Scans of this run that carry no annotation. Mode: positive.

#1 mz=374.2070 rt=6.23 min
strong (>30%): 358.2483 357.2026 330.2461 299.2118 274.1438 271.2161 259.1813 251.1857 231.1825
medium (5-30%): 300.2168

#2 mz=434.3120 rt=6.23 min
strong (>30%): 416.3119 405.3224 405.3038 396.2156 365.2827 300.1240
medium (5-30%): 418.3735 355.1753 312.2017 272.1277

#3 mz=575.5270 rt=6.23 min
strong (>30%): 557.5105 544.2530 543.2438 526.2194 490.2179 488.2061 476.2056
medium (5-30%): 558.2535 491.2183 489.2094

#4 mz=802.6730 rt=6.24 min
strong (>30%): 785.5703 784.5698 360.2745 314.2704 296.2596
medium (5-30%): 767.5718 766.5615 687.4074 361.2727 342.2671

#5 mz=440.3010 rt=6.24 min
strong (>30%): 440.3040 423.2915
medium (5-30%): 425.2964 407.2905 399.3094 343.2009 342.2664 341.2145 241.0833 227.1505

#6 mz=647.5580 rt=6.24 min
strong (>30%): 633.3449 631.5238 631.3864 630.5079 629.3618 534.2831 527.2714 464.2025 373.2817 333.1738

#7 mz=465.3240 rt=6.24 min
strong (>30%): 440.3388 422.3370 409.2431 407.2791 388.2782
medium (5-30%): 450.2727 406.3310 342.2611 298.1816 180.1032

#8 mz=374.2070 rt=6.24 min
strong (>30%): 357.2066
medium (5-30%): 360.2546 358.2096 342.2045 330.2517 330.2386 325.1808 293.2240 251.1785 249.1636

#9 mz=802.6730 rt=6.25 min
strong (>30%): 784.5704 342.2650 314.2686
medium (5-30%): 785.5955 785.5606 766.5567 360.2708 296.2624 266.2523 184.0737

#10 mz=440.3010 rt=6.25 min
strong (>30%): 440.2996 425.3056 423.2866 421.2715 412.2567 407.2984 398.2195 387.2027 342.2577 295.1697

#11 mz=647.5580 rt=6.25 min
strong (>30%): 632.3369 631.5032 615.3892 597.3373 535.3524 398.1905 388.1209 367.2842 317.1711 147.0550

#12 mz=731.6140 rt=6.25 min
strong (>30%): 184.0732
medium (5-30%): 185.0774 124.9995 86.0961

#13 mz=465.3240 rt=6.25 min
strong (>30%): 465.3185 440.3393
medium (5-30%): 450.3743 448.1527 437.2044 433.2988 422.3334 384.1326 320.2510 165.0912

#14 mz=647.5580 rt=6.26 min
strong (>30%): 632.3296 630.5032 608.3132 532.2744 467.0639 359.2665 191.0574
medium (5-30%): 615.3685 511.3613 465.3061

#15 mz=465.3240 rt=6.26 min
strong (>30%): 450.3625 440.3449 437.2528 436.2366 381.1641 355.1660 300.1597 272.1706 261.1307 255.2131

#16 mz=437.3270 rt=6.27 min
strong (>30%): 418.3674 405.3145 400.2093 365.2830
medium (5-30%): 406.3263 406.3031 396.2110 366.2817 281.1894 239.1418

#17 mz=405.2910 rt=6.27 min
strong (>30%): 390.2834 388.2848 373.2890 348.2558 302.1728 283.1675 280.1809 279.1736 265.1574
medium (5-30%): 195.1140

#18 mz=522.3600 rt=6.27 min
strong (>30%): 522.3589 435.3060 381.2950 184.0736
medium (5-30%): 482.3099 436.3155 426.2261 166.0875 104.1093 86.0972

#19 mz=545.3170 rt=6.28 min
strong (>30%): 528.4795 477.2389 276.2680 252.2330
medium (5-30%): 529.4883 510.4587 478.2456 463.0948 348.2890 333.2158

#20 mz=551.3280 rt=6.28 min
strong (>30%): 533.3062 510.3625 509.3582 438.2328 166.0864
medium (5-30%): 536.2967 513.3231 440.2379 398.2317 380.3864

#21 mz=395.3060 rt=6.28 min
strong (>30%): 381.3237 381.3095 379.1884 378.1363 377.3194 377.2503 376.2492 312.2059 293.2192 183.1138

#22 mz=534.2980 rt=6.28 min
strong (>30%): 534.2988 518.2896 495.3043 440.2416 438.2256 393.2049 370.2322 166.0908 95.0491
medium (5-30%): 420.2178

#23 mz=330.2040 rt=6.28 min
strong (>30%): 248.1651
medium (5-30%): 276.2032 249.1697 232.1718 230.1542 178.0860 150.0921
weak (<5%): 276.1894 259.1560 206.1190

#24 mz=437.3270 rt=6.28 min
strong (>30%): 420.3086 410.3267 406.3180 405.3136 365.2843 360.2894
medium (5-30%): 421.3121 366.2871 361.2919 304.2659

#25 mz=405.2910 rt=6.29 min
strong (>30%): 391.3002 374.2938 373.2890 348.2545 281.1915 280.1790 279.1732 249.1612 247.1470 187.1088

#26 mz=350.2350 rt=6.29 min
strong (>30%): 319.2250
medium (5-30%): 332.2628 332.2472 320.2288 280.1878 280.1478 279.1086 276.1948 252.1860 250.1786

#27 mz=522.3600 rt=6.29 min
strong (>30%): 508.4021 381.2988 184.0732 166.0849
medium (5-30%): 490.2188 456.2250 315.1654 262.1465 200.1671 104.1070

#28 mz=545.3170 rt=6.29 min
strong (>30%): 529.4772 528.4757 486.3541 444.3090 359.2769 358.2784 277.2716 276.2697 252.2328 234.1512

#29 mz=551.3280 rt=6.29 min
strong (>30%): 510.3588 509.3601 440.2458 166.0875
medium (5-30%): 534.3406 533.3027 509.2723 438.2304 356.2209 180.1033

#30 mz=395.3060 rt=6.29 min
strong (>30%): 381.3165 377.3177 376.2403 171.1173
medium (5-30%): 377.2176 311.2326 307.2392 293.2259 168.1035 149.1343

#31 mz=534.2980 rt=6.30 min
strong (>30%): 518.3002 516.2704 452.2039 438.2294 424.2077 423.2149 406.2057 260.1639 166.0861 164.0692

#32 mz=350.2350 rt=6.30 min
strong (>30%): 332.2566 319.2278 280.1923 263.1827 231.1586
medium (5-30%): 332.2710 320.2318 279.1119 250.1779 220.1366

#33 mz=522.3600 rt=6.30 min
strong (>30%): 522.3553 481.2899 409.2121 184.0723 166.0839 137.0593
medium (5-30%): 504.3447 435.3112 367.2006 262.1447

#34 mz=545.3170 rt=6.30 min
strong (>30%): 528.4736 487.3691 486.3677 486.3432 359.2834 358.2721 294.2812 276.2675 252.2285 234.1479

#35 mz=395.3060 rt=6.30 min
strong (>30%): 376.2495 181.1552 168.1005 118.1249
medium (5-30%): 377.3158 377.2502 304.1691 293.2256 277.1416 160.0968

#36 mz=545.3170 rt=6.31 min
strong (>30%): 545.3212 528.4766 487.3561 486.3552 359.2786 358.2756 276.2678 252.2306 234.1469
medium (5-30%): 147.1180

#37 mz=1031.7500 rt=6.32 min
strong (>30%): 803.4362 665.3860 617.3142 389.1781
medium (5-30%): 972.5598 971.5529 804.4396 618.3179 605.3660 437.2498

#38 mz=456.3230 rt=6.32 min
strong (>30%): 428.3378 410.3260
medium (5-30%): 456.3292 438.3203 429.3403 411.3263 342.2641 324.2534 296.2570 156.1015

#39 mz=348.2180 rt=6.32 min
strong (>30%): 280.1884 262.1794 248.1637 230.1536 216.1384
medium (5-30%): 329.2588 263.1808 249.1656 234.1503 194.1182

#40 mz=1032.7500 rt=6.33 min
strong (>30%): 804.4438 803.4404 665.3871 618.3168 617.3137 389.1785
medium (5-30%): 971.5560 666.3927 605.3707 437.2494

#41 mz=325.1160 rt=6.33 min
strong (>30%): 292.2264 279.1143 251.1169
medium (5-30%): 293.2273 280.1177 252.1202 236.0931 235.1552 224.1075 195.0563

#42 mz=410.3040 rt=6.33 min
strong (>30%): 394.3201 392.3112 391.2986 382.3292 364.3211 352.3230 324.2539 280.2604 278.2522 187.1151

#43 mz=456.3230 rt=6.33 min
strong (>30%): 429.3405 428.3368 410.3289
medium (5-30%): 456.3250 438.3226 412.3416 398.3272 364.3200 342.2622 156.0995

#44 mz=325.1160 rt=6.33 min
strong (>30%): 293.2294 292.2272 279.1151 251.1181 235.1551
medium (5-30%): 280.1210 269.1423 236.0953 224.1079 195.0553

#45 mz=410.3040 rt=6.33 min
strong (>30%): 364.3215 352.3187 324.2525 296.2536 280.2614 278.2486
medium (5-30%): 382.3310 353.3249 326.2717 187.1085

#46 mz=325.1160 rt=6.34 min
strong (>30%): 292.2274 279.1124 251.1168
medium (5-30%): 293.2292 280.1181 252.1156 236.0894 235.1568 195.0533 192.1038

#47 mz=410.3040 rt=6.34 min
strong (>30%): 364.3153 352.3201 278.2486
medium (5-30%): 394.3251 392.3197 391.2961 382.3307 365.3353 353.3270 352.3393

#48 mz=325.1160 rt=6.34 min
strong (>30%): 292.2283
medium (5-30%): 293.2273 280.2596 280.1783 279.1148 279.1008 251.1172 235.1534 224.1065 206.1202

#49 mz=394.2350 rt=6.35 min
strong (>30%): 376.2476 181.1588 168.1017
medium (5-30%): 377.2506 277.1435 125.0948 118.1220 111.0797 100.1110 83.0855

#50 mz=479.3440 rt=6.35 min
strong (>30%): 479.3480 402.2988 320.2592
medium (5-30%): 461.3394 433.3433 403.3028 321.2614 302.2462 272.2373 248.1266

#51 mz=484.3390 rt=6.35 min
strong (>30%): 484.3408
medium (5-30%): 456.3262
weak (<5%): 467.3413 466.2994 465.2772 457.3334 456.3466 426.3275 424.2943 280.2610

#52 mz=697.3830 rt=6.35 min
strong (>30%): 677.4672 670.4988 668.3373 621.2190 580.3088 540.3052 393.1623 311.3140 263.2361
medium (5-30%): 623.4050

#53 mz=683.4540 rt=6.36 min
strong (>30%): 654.3491 653.4182 635.3438 610.3568 597.3170 566.3431 565.3016 482.3529 482.3306 452.1340

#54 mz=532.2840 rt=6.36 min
strong (>30%): 464.2075 452.1737 451.1775 450.1755 438.2306 437.2263 420.2118 396.2210 300.1601
medium (5-30%): 191.0707

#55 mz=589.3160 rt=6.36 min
strong (>30%): 573.2778 559.2756 558.2677 557.2584 540.2367 490.2161 489.2032 488.2025
medium (5-30%): 542.2529 297.1332

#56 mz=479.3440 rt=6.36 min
strong (>30%): 479.3448 402.2999 320.2581
medium (5-30%): 464.2980 433.3432 421.2738 403.3010 302.2462 226.0697 167.0358

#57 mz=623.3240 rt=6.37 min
strong (>30%): 606.4772 563.3783 562.3766 520.2629 394.2429 330.2411 318.3028 305.1648 300.2926 266.2475

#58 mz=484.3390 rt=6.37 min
strong (>30%): 447.2853
medium (5-30%): 470.3810 465.3080 456.3300 440.3246 439.3160 426.3193 424.3039 422.3127 378.3030

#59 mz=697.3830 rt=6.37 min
strong (>30%): 695.5842 670.4791
medium (5-30%): 678.4780 677.4881 654.4617 637.4675 319.2033 263.2376 210.1274 79.0541

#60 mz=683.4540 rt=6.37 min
strong (>30%): 668.4520 667.4536 634.2556 623.3730 482.3534 456.2696 455.2686 455.2503 437.2505 395.2359

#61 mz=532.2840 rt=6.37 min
strong (>30%): 452.1726 450.1808
medium (5-30%): 464.2062 450.1592 438.2269 437.2335 435.1885 314.1376 300.1559 95.0487

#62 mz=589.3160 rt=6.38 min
strong (>30%): 559.2793 557.2600 542.2524 540.2358 491.2242 490.2181 488.2034
medium (5-30%): 489.2112 298.1408 297.1334

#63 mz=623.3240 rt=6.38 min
strong (>30%): 621.4017 608.3248 607.3667 606.1827 604.5319 563.3770 562.3735 467.2036 395.3975 384.1755

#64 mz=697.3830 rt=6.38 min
strong (>30%): 695.5921 695.5525 664.4841 637.4636 636.4772 579.3142 568.3274 408.4223 386.2803 384.2738

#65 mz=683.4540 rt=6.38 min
strong (>30%): 683.4446 668.3965 623.3747 455.2633 438.2569 437.2500
medium (5-30%): 650.3255 482.3539 448.2592 319.1728

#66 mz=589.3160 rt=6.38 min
strong (>30%): 559.2798 557.2587 542.2464 490.2192 489.2076 488.2068
medium (5-30%): 558.2620 540.2352 491.2221 298.1410

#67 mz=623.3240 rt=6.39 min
strong (>30%): 608.3810 607.4707 607.3935 606.3599 605.3442 590.3798 583.3185 562.3812 417.2075 282.2715

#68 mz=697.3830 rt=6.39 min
strong (>30%): 697.3883 680.4526
medium (5-30%): 695.5840 695.4365 685.7214 668.3331 579.3000 317.1338 245.2233 204.1282

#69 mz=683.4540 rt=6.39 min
strong (>30%): 683.4612 665.6339 632.3561 580.2652 455.2593 449.1024 408.4159 315.0963 304.2068 287.1926

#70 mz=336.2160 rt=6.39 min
strong (>30%): 304.2272 206.1176
medium (5-30%): 305.2310 262.1769 261.1726 248.1634 218.1533 207.1199
weak (<5%): 306.2329 249.1695

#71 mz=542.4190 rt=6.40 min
strong (>30%): 278.1603 260.1491
medium (5-30%): 500.3948 482.3834 279.1631 261.1528 236.1492 144.1023
weak (<5%): 501.3974 483.3859

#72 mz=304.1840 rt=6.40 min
strong (>30%): 248.1644 218.1532 206.1169
medium (5-30%): 288.1641 274.1781 261.1700 249.1666 207.1196 180.0948 133.0992

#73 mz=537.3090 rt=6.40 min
strong (>30%): 537.3054 426.2339 425.2453 423.2252 180.1036 166.0860
medium (5-30%): 497.3217 424.2144 407.2109 95.0516

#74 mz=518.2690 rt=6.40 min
strong (>30%): 518.2639 479.2824 477.2560 450.1949 425.2401 424.2132 423.2137 414.2918 398.3207 381.2190

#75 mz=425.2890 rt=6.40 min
strong (>30%): 407.2962 385.2350
medium (5-30%): 408.2978 406.2968 386.2371 379.3021 378.2959 322.1041 178.0868 152.0703

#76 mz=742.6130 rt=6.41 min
strong (>30%): 602.5222 601.5181
medium (5-30%): 604.5266 603.5316
weak (<5%): 740.5630 339.2911 308.2964 263.2354 184.0664 177.1675

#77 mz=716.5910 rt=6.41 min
strong (>30%): 577.5141 576.5073 575.5032
medium (5-30%): 578.5177
weak (<5%): 575.7052 449.4513 380.3894

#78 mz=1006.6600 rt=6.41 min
strong (>30%): 594.1617 569.1838 568.1818 395.3328 378.3250 377.3200 375.3013 344.1449 331.0815 286.1094

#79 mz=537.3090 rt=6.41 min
strong (>30%): 497.2859 426.2310 424.2233 276.1618 180.1009 166.0871
medium (5-30%): 498.2868 425.2432 423.2257 262.1463

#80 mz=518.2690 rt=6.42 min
strong (>30%): 477.2614 457.3383 450.2054 450.1829 449.2074 425.2411 424.2180 423.2283 381.2169 314.1382

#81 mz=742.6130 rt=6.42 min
strong (>30%): 602.5259 601.5185
medium (5-30%): 604.5371 603.5324

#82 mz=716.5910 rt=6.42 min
strong (>30%): 576.5060 575.5031
medium (5-30%): 577.5164
weak (<5%): 578.5284 578.5065 449.4468

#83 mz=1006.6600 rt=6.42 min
strong (>30%): 1004.5828 568.1817 395.3275 377.3196 331.0801 286.1065
medium (5-30%): 594.1609 576.3143 375.3055 344.1469

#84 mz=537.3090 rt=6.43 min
strong (>30%): 537.3023 329.1913 180.1021 166.0863
medium (5-30%): 425.2526 425.2238 423.2147 380.2233 140.1062 137.0600

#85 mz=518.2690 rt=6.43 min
strong (>30%): 457.3354 450.1884 425.2373 423.2309 414.3000 407.2037 382.2197 381.2170 314.1342 260.1255

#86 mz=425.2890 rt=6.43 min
strong (>30%): 407.2988 407.2654 406.2930 396.3181 396.2949 379.3010 378.3008 344.2920 152.0748 106.0656

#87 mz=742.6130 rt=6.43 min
strong (>30%): 602.5201 601.5176
medium (5-30%): 604.5385 603.5328
weak (<5%): 184.0749

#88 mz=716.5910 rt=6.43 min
strong (>30%): 576.5052 575.5021
medium (5-30%): 578.5214 577.5148
weak (<5%): 306.2769

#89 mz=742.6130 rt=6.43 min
strong (>30%): 602.5247 601.5175
medium (5-30%): 604.5359 603.5334
weak (<5%): 184.0713

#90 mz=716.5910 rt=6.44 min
strong (>30%): 576.5032 575.5027
medium (5-30%): 578.5181 577.5153

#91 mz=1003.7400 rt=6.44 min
strong (>30%): 943.5582 575.3041
medium (5-30%): 944.5612 804.4438 803.4363 800.4489 799.4441 576.3069 573.2909 371.1661

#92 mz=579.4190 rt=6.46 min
strong (>30%): 562.5175 368.3543
medium (5-30%): 563.5269 561.2875 560.2825 450.3309 408.4177 300.2924 285.1360 282.2833

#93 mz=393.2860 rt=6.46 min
strong (>30%): 268.1825
medium (5-30%): 376.2491 375.3043 374.2330 335.2809 269.1873 267.1747 235.1428 199.1118 181.1593

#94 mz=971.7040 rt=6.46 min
strong (>30%): 803.4371 575.3041
medium (5-30%): 911.5191 804.4525 768.4206 767.4277 577.3039 576.3103 371.1786 371.1624

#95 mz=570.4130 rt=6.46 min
strong (>30%): 556.2715 551.3758 527.4011 429.0595 319.3013 318.2927 301.2955 283.2876 274.1381
medium (5-30%): 320.3080

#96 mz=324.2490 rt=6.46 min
strong (>30%): 309.1772 299.0872 295.1769 291.2182 284.2954 267.1788 265.1617 219.0989 145.0621 93.0693

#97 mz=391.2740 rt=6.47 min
strong (>30%): 374.2332 268.1827 267.1739
medium (5-30%): 376.2478 375.2380 269.1876 266.1676 253.1569 227.1452 199.1111

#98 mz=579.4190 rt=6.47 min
strong (>30%): 368.3515
medium (5-30%): 311.2935
weak (<5%): 562.5204 539.3029 537.2879 394.3699 375.3051 369.3551 123.1159 102.0912

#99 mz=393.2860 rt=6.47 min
strong (>30%): 375.2358 374.2332 268.1816
medium (5-30%): 376.2437 269.1853 267.1732
weak (<5%): 375.3051 277.1449 253.1572 168.1038

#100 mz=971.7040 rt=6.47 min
strong (>30%): 971.7125 942.0170 941.9342 803.4493 472.2554 469.3459 226.1438
medium (5-30%): 906.3429 897.3561 575.2990

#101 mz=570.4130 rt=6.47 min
strong (>30%): 556.2630 552.4194 551.4131 551.3806 539.2841 529.3138 319.3020 318.2962 288.1776 132.0962

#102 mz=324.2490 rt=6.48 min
strong (>30%): 307.1940 292.1597 285.1194 281.1557 263.1158 240.1972 237.1659 224.1451 185.1546 149.1343

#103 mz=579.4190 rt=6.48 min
strong (>30%): 368.3530
medium (5-30%): 311.2950
weak (<5%): 562.5238 537.2818 394.3664 369.3571 328.3196 123.1168

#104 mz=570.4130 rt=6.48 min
strong (>30%): 552.4268 552.3889 551.4316 551.4028 539.3062 306.1803 301.2925 289.1765 288.1801 264.2419

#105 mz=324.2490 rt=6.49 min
strong (>30%): 324.2452 307.1671 305.2215 238.1451
medium (5-30%): 306.2528 306.2302 281.1065 239.1507 220.1296 212.1457

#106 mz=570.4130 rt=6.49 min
strong (>30%): 556.2698 552.4252 551.4216 551.3855 539.3010 509.4164 301.2918 288.1808 180.1012 164.1500

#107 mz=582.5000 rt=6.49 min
strong (>30%): 368.3526
medium (5-30%): 369.3565 311.2931
weak (<5%): 394.3712 370.3614 312.2970 123.1165

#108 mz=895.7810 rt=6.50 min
strong (>30%): 893.7714 516.3284

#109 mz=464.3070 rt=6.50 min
strong (>30%): 446.3038 425.2189 419.3159 418.3118
medium (5-30%): 447.3085 437.3145 436.3189 435.2974
weak (<5%): 448.3300 366.2658

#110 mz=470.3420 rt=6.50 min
strong (>30%): 470.3471 398.1828 279.1116 251.1182
medium (5-30%): 456.3214 455.3193 454.3275 410.3138 280.1153 156.1015

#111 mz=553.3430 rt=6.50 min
strong (>30%): 553.3358 536.4935 536.3215 535.3129 440.2404 439.2580 276.1611 180.1015 166.0861
medium (5-30%): 298.2711

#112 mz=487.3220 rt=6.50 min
strong (>30%): 487.3256
weak (<5%): 469.2904 468.2426 459.2805 457.2906 448.1738 427.2935 398.3125 292.1703 291.1693

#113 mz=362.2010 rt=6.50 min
strong (>30%): 344.2203 288.1597 262.1783
medium (5-30%): 345.2250 294.2068 289.1594 249.1721 232.1006 230.1525 168.1023

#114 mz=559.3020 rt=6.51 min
strong (>30%): 542.4990 541.3322 439.2840 285.1371 284.1269
medium (5-30%): 544.4932 542.4730 491.2123 407.2047 180.1002

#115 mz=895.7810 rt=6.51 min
strong (>30%): 866.6208 405.2549

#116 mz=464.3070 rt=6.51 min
strong (>30%): 446.3063 418.3116
medium (5-30%): 447.3147 440.3434 436.3219 419.3146 419.1931 390.1023 365.1834 216.1108

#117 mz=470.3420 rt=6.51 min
strong (>30%): 398.1856 279.1140 251.1181 195.0569
medium (5-30%): 424.3410 410.3294 399.1849 324.2513 269.1255 156.1029

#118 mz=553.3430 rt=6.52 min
strong (>30%): 536.3052 518.2853 448.3397 440.2399 439.2557 356.2220 276.1612 180.1031 166.0861 140.1072

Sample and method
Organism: Lecanicillium psalliotae
MS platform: Xevo TQ MS
Strain: H35
Medium: brown rice
Data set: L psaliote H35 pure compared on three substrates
